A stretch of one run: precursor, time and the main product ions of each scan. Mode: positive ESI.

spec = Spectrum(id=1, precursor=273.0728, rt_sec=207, peakList=[(102.032, 114), (109.070, 999), (113.073, 406), (128.955, 468), (136.987, 260), (137.022, 177), (150.924, 416), (164.916, 291), (188.088, 520), (212.877, 312), (216.877, 52)])

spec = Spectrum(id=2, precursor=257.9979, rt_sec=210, peakList=[(123.044, 327), (128.048, 439), (134.001, 345), (137.023, 999), (147.045, 252), (176.936, 364), (217.082, 383), (252.880, 271)])

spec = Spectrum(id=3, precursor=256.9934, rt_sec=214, peakList=[(109.025, 90), (112.990, 62), (119.049, 225), (123.044, 70), (128.055, 70), (134.040, 85), (137.023, 999), (138.028, 235), (147.043, 310), (149.018, 70), (152.068, 79), (153.083, 70), (155.059, 65), (155.094, 62), (165.069, 74), (173.023, 71), (179.060, 87), (183.082, 81), (186.065, 74), (211.076, 79), (212.999, 76), (213.066, 65)])

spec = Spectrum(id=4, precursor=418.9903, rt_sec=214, peakList=[(109.948, 78), (119.055, 86), (127.039, 116), (131.093, 126), (135.137, 99), (137.025, 614), (138.014, 95), (138.030, 82), (143.086, 88), (147.043, 328), (148.045, 116), (158.859, 105), (165.067, 88), (166.068, 93), (211.074, 88), (225.834, 116), (242.051, 90), (257.082, 999), (259.084, 93), (300.091, 88), (300.902, 93), (339.218, 95)])

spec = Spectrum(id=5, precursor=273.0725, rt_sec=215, peakList=[(112.992, 372), (116.990, 457), (136.977, 85), (137.031, 999), (138.958, 361), (140.015, 531), (172.935, 351), (186.992, 404), (188.987, 680), (191.837, 276), (195.975, 404), (217.044, 351), (236.969, 500)])

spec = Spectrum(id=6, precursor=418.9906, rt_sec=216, peakList=[(137.024, 999), (138.028, 286), (145.048, 255), (147.043, 681), (148.052, 229), (148.971, 32), (149.022, 261), (187.073, 331), (211.072, 242), (212.886, 267), (213.078, 229), (229.205, 178), (240.091, 299), (242.060, 210), (257.030, 426), (257.081, 827), (258.081, 407), (274.971, 210), (295.192, 261), (306.949, 210), (332.859, 318)])

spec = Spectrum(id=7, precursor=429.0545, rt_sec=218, peakList=[(108.102, 108), (159.067, 148), (160.077, 157), (172.044, 102), (174.056, 107), (177.071, 108), (187.062, 233), (188.070, 171), (189.078, 295), (190.088, 149), (192.068, 189), (204.100, 103), (218.080, 152), (220.096, 999), (221.098, 198), (261.122, 127), (273.121, 145), (276.145, 111), (325.149, 194), (397.178, 345), (398.182, 263), (427.186, 111)])

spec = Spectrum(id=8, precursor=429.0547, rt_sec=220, peakList=[(124.042, 115), (130.065, 137), (159.067, 99), (178.088, 119), (187.063, 363), (189.078, 458), (190.079, 160), (192.067, 122), (192.103, 92), (199.091, 105), (204.067, 126), (210.112, 101), (218.082, 299), (220.097, 999), (221.094, 268), (232.095, 109), (261.122, 323), (273.123, 198), (325.118, 93), (325.156, 128), (397.174, 698), (398.179, 144)])

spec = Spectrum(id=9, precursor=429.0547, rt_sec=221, peakList=[(159.069, 94), (160.076, 118), (161.080, 122), (172.040, 117), (174.055, 79), (176.071, 129), (187.064, 411), (188.068, 126), (189.078, 424), (190.081, 105), (192.064, 141), (192.102, 94), (205.074, 130), (218.081, 200), (220.097, 999), (221.099, 202), (230.105, 101), (261.122, 249), (273.124, 199), (325.120, 96), (397.174, 551), (398.178, 145)])

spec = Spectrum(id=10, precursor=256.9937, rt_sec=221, peakList=[(105.034, 327), (120.980, 327), (128.980, 166), (131.161, 218), (134.863, 298), (139.117, 265), (149.025, 436), (171.045, 194), (172.038, 180), (173.027, 525), (174.025, 204), (175.024, 156), (181.159, 213), (183.907, 166), (183.934, 185), (190.981, 246), (191.034, 672), (194.076, 170), (201.016, 999), (219.029, 578), (221.041, 156), (226.930, 194)])

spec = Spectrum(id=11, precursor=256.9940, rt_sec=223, peakList=[(105.032, 218), (121.028, 218), (137.019, 198), (142.088, 134), (144.885, 173), (145.026, 163), (146.986, 153), (149.020, 183), (150.030, 168), (158.927, 148), (172.995, 228), (173.022, 999), (174.021, 430), (180.079, 168), (191.025, 356), (192.030, 153), (193.791, 84), (201.018, 381), (202.024, 158), (208.932, 218), (219.031, 198), (226.795, 257)])

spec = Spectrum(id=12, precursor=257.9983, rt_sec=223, peakList=[(101.867, 40), (105.033, 130), (106.037, 102), (128.833, 186), (131.097, 135), (135.931, 104), (145.024, 73), (148.176, 87), (149.022, 166), (161.977, 82), (172.111, 87), (173.025, 999), (173.141, 40), (173.217, 40), (173.993, 51), (191.034, 192), (201.014, 387), (202.020, 127), (219.025, 217)])

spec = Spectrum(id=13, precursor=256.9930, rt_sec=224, peakList=[(101.947, 76), (105.035, 206), (105.072, 57), (124.071, 146), (135.959, 149), (149.026, 268), (149.054, 87), (162.974, 130), (164.982, 162), (173.024, 999), (173.199, 49), (174.025, 79), (175.021, 92), (181.039, 84), (186.073, 73), (186.940, 103), (191.027, 190), (192.038, 190), (196.003, 43), (201.019, 244), (219.030, 284), (220.030, 111)])

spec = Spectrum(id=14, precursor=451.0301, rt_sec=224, peakList=[(112.999, 804), (125.068, 493), (175.016, 389), (191.116, 584), (228.107, 389), (247.109, 493), (254.833, 428), (273.000, 545), (301.143, 363), (334.866, 402), (391.698, 285), (394.835, 65), (395.104, 999), (411.277, 389), (419.495, 117), (449.278, 428)])

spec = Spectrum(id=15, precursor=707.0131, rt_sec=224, peakList=[(223.001, 681), (225.006, 190), (247.208, 210), (248.870, 200), (279.060, 999), (280.062, 686), (280.240, 190), (281.071, 169), (355.993, 200), (365.184, 195), (385.175, 246), (395.073, 174), (404.860, 174), (424.795, 179), (429.193, 169), (447.849, 246), (451.186, 528), (452.188, 282), (469.824, 215), (470.727, 200), (530.812, 174), (560.960, 277)])

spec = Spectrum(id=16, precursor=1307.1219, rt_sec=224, peakList=[(132.984, 78), (222.989, 91), (281.067, 61), (301.085, 74), (301.164, 76), (392.281, 65), (409.201, 60), (411.887, 60), (445.662, 47), (449.017, 67), (449.164, 87), (451.179, 999), (452.186, 326), (452.272, 106), (660.870, 73), (687.718, 56), (770.356, 58), (978.714, 50), (991.601, 56), (1001.642, 65), (1050.569, 61), (1085.431, 106)])

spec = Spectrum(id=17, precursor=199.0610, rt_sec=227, peakList=[(99.924, 193), (100.013, 236), (100.037, 258), (101.945, 430), (112.973, 193), (115.054, 344), (116.930, 333), (128.994, 644), (130.013, 591), (134.938, 387), (134.977, 376), (141.970, 440), (153.135, 473), (156.965, 999), (184.088, 505)])

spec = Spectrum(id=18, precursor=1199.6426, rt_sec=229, peakList=[(135.008, 177), (217.235, 71), (222.998, 492), (279.065, 999), (280.068, 319), (281.105, 134), (389.323, 94), (504.331, 47), (565.344, 59), (568.843, 177), (572.960, 39), (648.923, 126), (684.856, 43), (870.718, 102), (882.202, 110), (936.767, 59), (944.042, 114), (951.861, 75), (1032.765, 79), (1044.059, 90), (1045.635, 232), (1178.674, 102)])

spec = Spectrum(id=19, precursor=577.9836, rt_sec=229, peakList=[(218.081, 456), (222.995, 999), (224.016, 417), (235.070, 475), (241.012, 475), (279.060, 330), (283.050, 291), (297.075, 611), (313.960, 145), (319.219, 562), (338.944, 330), (362.872, 233), (427.820, 175), (429.249, 281), (430.182, 223), (441.287, 320), (575.326, 107)])

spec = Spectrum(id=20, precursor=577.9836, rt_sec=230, peakList=[(161.094, 283), (189.929, 93), (207.843, 171), (221.266, 58), (223.002, 624), (224.000, 244), (246.108, 253), (254.017, 175), (277.820, 93), (278.185, 273), (279.064, 999), (280.077, 439), (281.325, 127), (299.082, 151), (319.218, 195), (321.216, 263), (364.192, 229), (370.119, 171), (401.193, 88), (428.894, 122), (455.068, 185), (555.332, 195)])

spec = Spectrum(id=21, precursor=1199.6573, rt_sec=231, peakList=[(222.969, 135), (223.002, 450), (223.031, 183), (226.957, 168), (247.177, 106), (275.150, 150), (279.009, 106), (279.066, 999), (280.065, 384), (280.224, 117), (281.068, 165), (322.109, 121), (396.296, 102), (698.707, 121), (796.088, 172), (796.689, 124), (854.077, 102), (892.683, 117), (897.572, 124), (980.739, 143), (1022.658, 154), (1125.932, 132)])

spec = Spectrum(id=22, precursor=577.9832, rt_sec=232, peakList=[(133.906, 185), (216.253, 169), (222.844, 185), (223.001, 703), (224.000, 160), (225.001, 284), (235.250, 189), (241.017, 201), (257.078, 181), (279.063, 999), (280.052, 308), (280.065, 160), (280.078, 193), (281.083, 164), (282.862, 152), (290.892, 173), (316.876, 189), (320.236, 189), (414.241, 144), (438.931, 173), (471.111, 156), (490.253, 148)])

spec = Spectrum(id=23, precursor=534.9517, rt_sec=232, peakList=[(117.091, 276), (137.971, 295), (205.030, 295), (206.053, 124), (222.998, 723), (224.000, 380), (228.134, 257), (240.835, 304), (241.011, 304), (279.067, 999), (280.061, 371), (281.067, 790), (281.966, 400), (283.324, 86), (297.065, 314), (341.237, 409), (345.882, 457), (360.253, 209), (371.042, 285), (387.032, 390), (474.253, 276), (532.230, 181)])

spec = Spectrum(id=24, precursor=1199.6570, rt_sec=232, peakList=[(147.157, 143), (195.040, 116), (223.002, 367), (223.165, 109), (224.037, 129), (275.061, 160), (279.060, 999), (280.065, 591), (281.077, 88), (290.084, 129), (297.072, 129), (343.178, 112), (407.126, 129), (443.853, 170), (465.246, 102), (868.697, 109), (880.198, 136), (882.673, 99), (890.656, 105), (919.600, 170), (945.026, 153), (1076.884, 92)])

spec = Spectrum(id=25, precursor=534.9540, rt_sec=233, peakList=[(132.084, 278), (144.083, 259), (189.033, 221), (206.142, 139), (223.000, 999), (229.127, 247), (279.066, 455), (280.051, 164), (281.081, 278), (282.176, 152), (284.270, 126), (296.722, 266), (301.966, 82), (309.154, 158), (313.892, 240), (322.094, 240), (355.021, 253), (369.158, 152), (398.860, 215), (467.558, 335)])

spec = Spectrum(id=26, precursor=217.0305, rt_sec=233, peakList=[(130.013, 433), (134.951, 500), (138.000, 621), (147.003, 100), (148.016, 477), (149.025, 444), (156.005, 999)])

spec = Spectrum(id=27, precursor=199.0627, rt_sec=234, peakList=[(121.008, 489), (121.026, 489), (134.026, 413), (138.954, 423), (139.956, 478), (149.022, 521), (156.961, 999), (157.962, 445), (160.948, 456), (165.016, 489), (170.075, 250), (174.969, 489)])

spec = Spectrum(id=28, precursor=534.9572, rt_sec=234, peakList=[(116.025, 400), (131.088, 294), (150.057, 431), (222.999, 799), (223.998, 358), (225.003, 305), (232.083, 368), (236.160, 400), (279.061, 999), (280.068, 452), (280.958, 263), (291.017, 389), (304.819, 379), (320.981, 326), (339.981, 358), (359.879, 463), (369.943, 442), (374.905, 315), (379.055, 347), (428.849, 431), (448.819, 379), (532.286, 452)])

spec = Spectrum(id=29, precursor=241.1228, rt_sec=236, peakList=[(104.028, 874), (105.035, 853), (120.982, 916), (125.828, 833), (137.997, 999), (140.140, 937), (173.031, 624), (180.926, 749)])

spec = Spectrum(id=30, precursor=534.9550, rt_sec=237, peakList=[(113.851, 54), (121.148, 54), (127.902, 87), (147.984, 56), (160.199, 52), (182.781, 47), (184.029, 46), (191.870, 69), (223.001, 919), (224.003, 77), (225.009, 64), (225.810, 55), (230.905, 46), (233.090, 48), (241.010, 71), (248.070, 60), (279.061, 999), (280.063, 295), (281.068, 150), (301.797, 47), (331.206, 55), (338.859, 48)])

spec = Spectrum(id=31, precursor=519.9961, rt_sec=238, peakList=[(107.962, 136), (126.090, 205), (179.036, 200), (190.140, 171), (223.000, 999), (224.005, 302), (236.910, 180), (240.999, 224), (261.124, 146), (266.182, 175), (276.009, 93), (279.061, 989), (280.072, 356), (282.059, 117), (321.926, 200), (334.827, 200), (341.230, 117), (342.095, 171), (362.053, 151), (373.146, 195), (423.831, 136), (447.950, 336)])

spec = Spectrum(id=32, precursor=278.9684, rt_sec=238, peakList=[(114.954, 351), (136.980, 214), (144.021, 244), (147.046, 214), (150.970, 282), (161.980, 92), (163.982, 160), (167.019, 305), (167.938, 122), (193.058, 267), (199.043, 114), (201.043, 313), (222.996, 999), (223.183, 107), (224.005, 267), (232.043, 191), (241.014, 229), (249.062, 259), (261.823, 290), (268.013, 275)])

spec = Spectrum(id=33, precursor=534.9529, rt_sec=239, peakList=[(95.936, 36), (105.061, 38), (148.809, 36), (192.000, 44), (195.772, 49), (198.132, 41), (212.799, 39), (222.887, 38), (223.000, 993), (224.005, 187), (232.019, 43), (241.013, 74), (242.010, 36), (278.783, 48), (279.062, 999), (280.066, 242), (281.069, 73), (295.029, 84), (297.030, 45), (300.964, 41), (316.879, 42), (442.864, 40)])

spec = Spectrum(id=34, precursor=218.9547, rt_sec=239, peakList=[(98.963, 400), (105.035, 380), (116.023, 370), (121.008, 430), (128.994, 629), (130.017, 470), (137.993, 430), (141.039, 410), (146.996, 629), (149.020, 450), (150.023, 200), (151.119, 240), (156.008, 999), (158.987, 519), (161.188, 290), (165.011, 490), (166.934, 350), (173.023, 529), (174.028, 360), (191.030, 380)])

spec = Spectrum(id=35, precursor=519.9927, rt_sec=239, peakList=[(98.137, 77), (133.090, 53), (167.997, 49), (201.022, 57), (223.000, 605), (224.004, 166), (225.007, 53), (241.008, 61), (246.993, 55), (264.150, 50), (265.136, 57), (278.926, 54), (279.019, 48), (279.062, 999), (280.063, 153), (280.151, 62), (297.074, 64), (301.963, 67), (336.395, 62), (365.751, 56), (386.477, 59), (416.817, 55)])

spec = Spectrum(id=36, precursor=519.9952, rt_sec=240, peakList=[(164.130, 65), (207.089, 95), (219.998, 65), (222.998, 834), (224.003, 125), (233.066, 71), (275.817, 65), (278.149, 80), (279.063, 999), (279.156, 74), (280.069, 106), (281.078, 52), (297.072, 63), (301.980, 87), (333.106, 73), (365.934, 67), (387.001, 78), (391.084, 87), (392.869, 60), (428.021, 56), (452.194, 99), (508.281, 65)])

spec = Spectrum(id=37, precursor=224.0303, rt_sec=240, peakList=[(105.033, 999), (106.039, 291), (127.969, 361), (138.965, 243), (156.973, 222), (161.120, 270), (166.952, 243), (176.039, 264), (216.977, 173)])

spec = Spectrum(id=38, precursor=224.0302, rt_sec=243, peakList=[(105.034, 999), (106.039, 264), (110.069, 141), (131.006, 212), (136.115, 193), (152.058, 174), (152.965, 193), (166.079, 179), (174.982, 189), (176.008, 155), (190.017, 132), (204.850, 231), (209.105, 184)])

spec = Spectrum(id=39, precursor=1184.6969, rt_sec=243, peakList=[(107.966, 61), (119.984, 56), (173.925, 52), (263.969, 80), (264.098, 999), (265.103, 217), (266.107, 48), (273.087, 63), (282.126, 67), (389.162, 66), (547.276, 70), (551.858, 55), (586.203, 88), (645.828, 63), (685.742, 75), (687.917, 53), (799.675, 58), (926.161, 48), (943.991, 103), (950.688, 84), (1009.190, 69), (1182.455, 61)])

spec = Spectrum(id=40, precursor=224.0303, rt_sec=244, peakList=[(99.964, 225), (101.947, 274), (105.035, 999), (106.033, 203), (107.045, 137), (124.959, 199), (134.935, 256), (150.098, 221), (162.010, 164), (166.949, 217), (175.971, 221), (179.876, 35), (190.017, 124), (191.008, 172), (194.096, 177), (206.100, 177)])

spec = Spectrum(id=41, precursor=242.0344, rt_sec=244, peakList=[(95.082, 128), (101.961, 114), (105.034, 999), (105.088, 32), (106.035, 364), (106.850, 38), (112.036, 192), (114.949, 119), (115.856, 90), (150.970, 143), (163.040, 151), (165.072, 117), (166.076, 96), (183.101, 151), (185.029, 79), (218.937, 122), (239.090, 111)])

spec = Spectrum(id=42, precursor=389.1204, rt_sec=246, peakList=[(105.033, 799), (149.042, 436), (149.100, 581), (160.938, 963), (220.899, 691), (252.997, 454), (262.880, 254), (264.920, 999), (287.030, 91), (289.136, 581), (299.030, 763), (299.857, 545), (302.160, 999), (302.755, 218), (303.116, 236), (304.892, 727), (328.888, 581), (332.957, 581), (359.155, 472), (389.118, 727)])

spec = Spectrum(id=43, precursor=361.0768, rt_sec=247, peakList=[(107.049, 627), (119.091, 490), (143.089, 490), (145.104, 725), (149.098, 490), (154.084, 696), (156.094, 460), (163.111, 509), (171.119, 999), (178.783, 539), (179.109, 480), (202.133, 490), (207.006, 460), (209.116, 509), (210.035, 480), (221.138, 490), (225.132, 901), (225.168, 529), (230.131, 637), (239.137, 627), (252.146, 500), (290.047, 539)])

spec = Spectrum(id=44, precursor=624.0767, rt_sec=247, peakList=[(135.067, 73), (154.911, 90), (217.076, 108), (218.916, 85), (264.102, 999), (265.099, 69), (281.842, 76), (299.037, 94), (348.110, 106), (359.909, 80), (370.303, 92), (381.089, 99), (393.872, 83), (399.990, 99), (401.089, 103), (405.197, 103), (425.070, 80), (425.992, 85), (440.877, 83), (461.968, 80), (563.207, 87), (564.313, 90)])

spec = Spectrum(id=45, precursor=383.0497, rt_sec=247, peakList=[(105.033, 483), (140.077, 450), (156.948, 417), (174.020, 395), (178.972, 439), (192.034, 538), (196.028, 549), (206.091, 307), (210.044, 362), (232.966, 329), (244.899, 318), (251.060, 450), (251.909, 395), (261.073, 538), (262.061, 999), (271.150, 417), (280.059, 351), (282.106, 329), (298.085, 878), (299.006, 362), (299.085, 395), (362.084, 241)])

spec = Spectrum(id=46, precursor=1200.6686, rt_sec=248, peakList=[(239.783, 336), (264.097, 999), (265.102, 316), (281.080, 387), (374.008, 377), (394.876, 377), (411.273, 387), (428.907, 398), (451.187, 367), (471.051, 326), (498.951, 530), (564.034, 306), (565.789, 408), (670.902, 336), (675.958, 306), (713.685, 336), (718.841, 377), (727.233, 581), (743.581, 408), (859.601, 326), (879.071, 316), (983.116, 459)])

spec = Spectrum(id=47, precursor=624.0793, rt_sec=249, peakList=[(105.035, 71), (158.070, 102), (207.092, 73), (213.930, 73), (237.809, 90), (252.073, 100), (261.086, 77), (263.952, 100), (264.098, 999), (265.104, 269), (267.150, 96), (296.180, 73), (306.883, 73), (345.856, 83), (362.076, 79), (376.877, 88), (384.148, 73), (385.218, 75), (551.320, 115), (562.249, 94), (620.697, 81), (621.972, 85)])

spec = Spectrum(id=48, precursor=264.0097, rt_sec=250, peakList=[(97.992, 320), (105.031, 390), (105.074, 420), (115.054, 270), (120.036, 509), (120.976, 270), (131.088, 290), (138.981, 999), (163.155, 360), (164.929, 500), (172.218, 120), (183.061, 320), (194.074, 609), (203.087, 400), (208.018, 380), (208.081, 370), (211.110, 320), (218.022, 400), (222.111, 450), (231.098, 549), (233.045, 410), (234.122, 450)])

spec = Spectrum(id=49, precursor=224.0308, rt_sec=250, peakList=[(105.035, 999), (106.037, 174), (106.051, 147), (114.960, 75), (116.927, 177), (117.039, 174), (138.953, 130), (149.005, 116), (170.899, 106), (174.099, 147), (180.084, 116), (190.022, 130), (192.105, 109), (212.924, 147), (219.075, 170)])

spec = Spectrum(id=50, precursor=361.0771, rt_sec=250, peakList=[(119.084, 587), (123.081, 624), (128.064, 433), (133.065, 549), (135.082, 591), (142.078, 537), (143.085, 708), (147.079, 833), (148.088, 541), (157.058, 491), (157.099, 666), (159.079, 408), (161.095, 999), (163.072, 408), (163.111, 803), (169.099, 554), (183.117, 437), (203.108, 470), (207.115, 649), (224.119, 516), (248.156, 412), (269.148, 429)])

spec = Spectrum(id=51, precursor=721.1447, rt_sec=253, peakList=[(99.050, 329), (111.076, 312), (135.086, 312), (161.097, 445), (163.110, 341), (171.083, 329), (187.117, 306), (196.067, 323), (203.102, 381), (217.036, 341), (239.139, 485), (257.163, 375), (277.166, 312), (295.169, 347), (299.161, 300), (313.178, 375), (325.179, 600), (326.187, 323), (343.193, 999), (361.197, 624), (362.206, 670), (719.403, 329)])

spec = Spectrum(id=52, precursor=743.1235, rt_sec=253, peakList=[(164.122, 325), (262.874, 227), (268.949, 288), (293.174, 190), (378.014, 208), (380.161, 190), (380.687, 349), (383.179, 999), (384.020, 172), (384.189, 815), (385.089, 245), (385.193, 221), (386.188, 257), (399.139, 288), (401.175, 257), (405.117, 227), (446.751, 147), (447.122, 153), (487.719, 159), (564.323, 202), (613.978, 190), (715.303, 159)])

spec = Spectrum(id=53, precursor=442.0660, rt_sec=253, peakList=[(110.973, 446), (203.082, 572), (235.061, 310), (241.766, 301), (242.042, 466), (245.051, 349), (249.109, 242), (281.081, 301), (283.110, 456), (301.189, 340), (327.212, 233), (341.175, 291), (341.242, 213), (362.145, 534), (369.138, 999), (383.177, 271), (384.793, 165), (387.140, 271), (387.166, 359), (405.129, 252), (405.157, 650), (417.163, 310)])

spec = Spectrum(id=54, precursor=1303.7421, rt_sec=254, peakList=[(123.940, 363), (276.336, 487), (312.104, 371), (384.203, 396), (503.201, 380), (534.915, 264), (693.812, 272), (742.002, 264), (771.058, 272), (827.239, 429), (885.887, 289), (943.882, 347), (943.984, 875), (944.078, 380), (944.993, 999), (945.253, 305), (946.001, 297), (964.533, 272), (997.508, 388), (1037.060, 297), (1105.873, 289), (1214.111, 355)])

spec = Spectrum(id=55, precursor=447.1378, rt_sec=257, peakList=[(156.978, 633), (208.147, 83), (215.037, 450), (218.001, 666), (223.861, 649), (231.219, 815), (233.942, 766), (297.717, 999), (319.176, 649), (352.386, 766), (363.851, 83), (389.338, 166), (393.989, 599)])

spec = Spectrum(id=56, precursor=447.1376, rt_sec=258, peakList=[(107.964, 832), (158.965, 832), (164.921, 500), (168.891, 611), (239.063, 666), (248.073, 648), (250.862, 352), (260.851, 518), (264.826, 832), (265.092, 721), (273.933, 518), (293.952, 999), (311.082, 758), (315.807, 648), (323.232, 851), (354.137, 666), (357.140, 611), (398.785, 240)])

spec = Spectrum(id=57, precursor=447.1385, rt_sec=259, peakList=[(112.990, 826), (131.084, 788), (141.063, 653), (188.069, 826), (192.069, 903), (210.105, 653), (217.162, 634), (224.902, 884), (239.168, 807), (249.794, 96), (312.744, 845), (318.799, 672), (319.165, 576), (320.311, 999), (324.241, 922), (371.165, 749), (380.753, 96), (409.037, 500), (445.268, 615)])

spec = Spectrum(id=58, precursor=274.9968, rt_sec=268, peakList=[(105.037, 368), (111.010, 235), (125.980, 230), (133.028, 221), (149.023, 999), (152.066, 249), (153.058, 189), (153.877, 221), (159.040, 557), (162.002, 239), (165.068, 244), (166.075, 331), (167.088, 603), (168.055, 221), (169.098, 193), (172.056, 216), (172.080, 207), (176.068, 235), (178.073, 203), (194.069, 221), (213.167, 216), (239.062, 221)])

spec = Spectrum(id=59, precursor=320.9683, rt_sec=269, peakList=[(121.032, 293), (140.963, 381), (142.078, 300), (152.057, 325), (152.063, 231), (152.074, 287), (153.068, 269), (166.071, 250), (167.075, 237), (171.081, 275), (177.064, 524), (178.081, 300), (179.073, 237), (181.063, 281), (182.058, 269), (195.075, 999), (196.089, 312), (198.064, 244), (205.060, 225), (223.078, 668), (232.146, 250), (241.086, 306)])

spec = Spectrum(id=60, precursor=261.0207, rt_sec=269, peakList=[(97.989, 999), (133.032, 425), (139.883, 386), (142.977, 356), (144.095, 445), (158.924, 307), (185.905, 366), (194.099, 495), (200.943, 544), (203.113, 435), (231.910, 178), (255.825, 49)])

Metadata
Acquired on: maXis
Study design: A library of natural product phytochemical standards was analysed by LC-MS/MS to build spectral library entries. Each well holds a pooled mixture of compounds from one library plate row, with no biological comparison.
Extract: methanol
Material: ELEGANTISSINE
Method: Bruker maXis qTOF, C18, positive ESI, data-dependent MS/MS
Run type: standard
Title: Pretwick Phytochemical Library (NIH)
